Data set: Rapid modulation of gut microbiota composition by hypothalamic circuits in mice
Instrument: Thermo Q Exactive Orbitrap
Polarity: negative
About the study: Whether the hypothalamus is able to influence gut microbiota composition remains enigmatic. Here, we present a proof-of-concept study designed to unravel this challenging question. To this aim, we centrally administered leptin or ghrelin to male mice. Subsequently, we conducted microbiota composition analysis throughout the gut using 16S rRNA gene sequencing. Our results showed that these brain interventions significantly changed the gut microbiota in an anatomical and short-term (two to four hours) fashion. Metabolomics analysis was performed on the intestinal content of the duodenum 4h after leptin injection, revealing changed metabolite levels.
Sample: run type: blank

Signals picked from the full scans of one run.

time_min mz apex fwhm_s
3.65 356.1717 4.8e4 65
3.65 160.9367 4.7e4 23
3.65 338.9312 4.0e4 33
3.65 239.0039 3.6e4 49
3.65 143.0361 2.6e4 42
3.71 174.9650 1.4e5 29
3.71 176.9621 5.6e4 26
3.71 164.0000 2.0e4 36
3.76 198.9549 3.5e4 20
3.76 129.9375 2.0e4 33
3.76 160.0164 1.7e4 42
3.82 161.0022 1.1e5 16
3.82 183.0571 5.2e4 75
3.82 162.9994 4.0e4 13
3.82 254.9383 3.7e4 29
3.82 498.2892 2.4e4 16
3.87 330.9189 1.8e5 71
3.87 145.0153 1.3e5 16
3.87 178.8436 5.2e4 36
3.87 146.0294 3.4e4 113
3.87 157.0129 3.1e4 116
3.87 158.0581 3.1e4 62
3.87 415.8963 2.7e4 33
3.87 258.9200 2.5e4 20
3.87 182.9591 2.3e4 26
3.93 329.9226 6.3e4 26
3.93 180.8412 3.8e4 77
3.93 194.9896 3.6e4 139
3.93 99.0095 2.8e4 42
3.93 117.9299 2.6e4 45
3.93 94.0122 2.3e4 20
3.98 176.8441 6.0e4 52
3.98 92.0106 4.0e4 29
3.98 219.0149 2.6e4 42
3.98 167.0474 2.5e4 42
3.98 84.0288 1.9e4 20
4.03 72.9433 1.2e5 55
4.03 140.9770 4.5e4 116
4.09 97.9660 1.6e5 136
4.09 137.0001 6.1e4 23
4.09 193.0876 2.6e4 19
4.09 189.8627 2.1e4 58
4.09 179.0576 2.0e4 42
4.14 173.0829 3.7e4 165
4.14 191.9296 3.6e4 227
4.14 146.9841 2.4e4 42
4.14 253.8351 2.0e4 19
4.20 99.9630 6.1e4 132
4.20 112.9827 5.3e4 19
4.20 187.0264 3.1e4 107
4.20 158.9921 2.4e4 45
4.20 177.0425 2.4e4 55
4.20 197.9126 2.3e4 16
4.20 185.0939 2.1e4 42
4.20 363.8348 1.8e4 32
4.20 251.8388 1.7e4 19
4.25 182.9221 6.7e4 61
4.25 175.9821 6.4e4 239
4.25 61.9902 6.1e4 29
4.25 89.9705 4.3e4 139
4.25 278.8573 4.3e4 110
4.25 154.9998 4.1e4 184
4.25 194.0831 3.2e4 65
4.25 172.9424 2.8e4 90
4.25 142.0157 2.5e4 23
4.25 133.0519 2.5e4 32
4.25 289.0676 2.1e4 32
4.30 236.9660 1.6e5 16
4.30 110.9003 1.6e5 136
4.30 91.0283 1.4e5 13
4.30 263.9845 1.0e5 16
4.30 140.0113 6.5e4 32
4.30 114.9930 3.2e4 132
4.30 193.0366 3.0e4 110
4.30 137.9063 2.8e4 45
4.30 193.9795 2.3e4 49
4.30 160.0627 1.9e4 26
4.30 166.8340 1.9e4 52
4.36 90.9813 1.7e5 87
4.36 228.9029 4.1e4 91
4.36 276.9316 4.0e4 55
4.36 229.9375 3.9e4 52
4.36 375.2757 2.6e4 26
4.36 128.9956 2.6e4 87
4.36 159.0786 2.2e4 49
4.36 90.9857 2.1e4 39
4.41 228.9792 6.9e4 52
4.41 140.9874 6.9e4 39
4.41 173.0134 6.8e4 16
4.41 205.0367 3.8e4 77
4.41 424.1771 2.8e4 45
4.41 201.9978 2.2e4 35
4.46 200.0321 2.1e5 16
4.46 174.0418 1.3e5 29
4.46 125.0005 6.0e4 158
4.46 154.8819 3.8e4 110
4.46 666.1632 3.6e4 365
4.46 84.0207 2.8e4 62
4.46 193.0876 2.4e4 23
4.46 158.0580 2.1e4 23
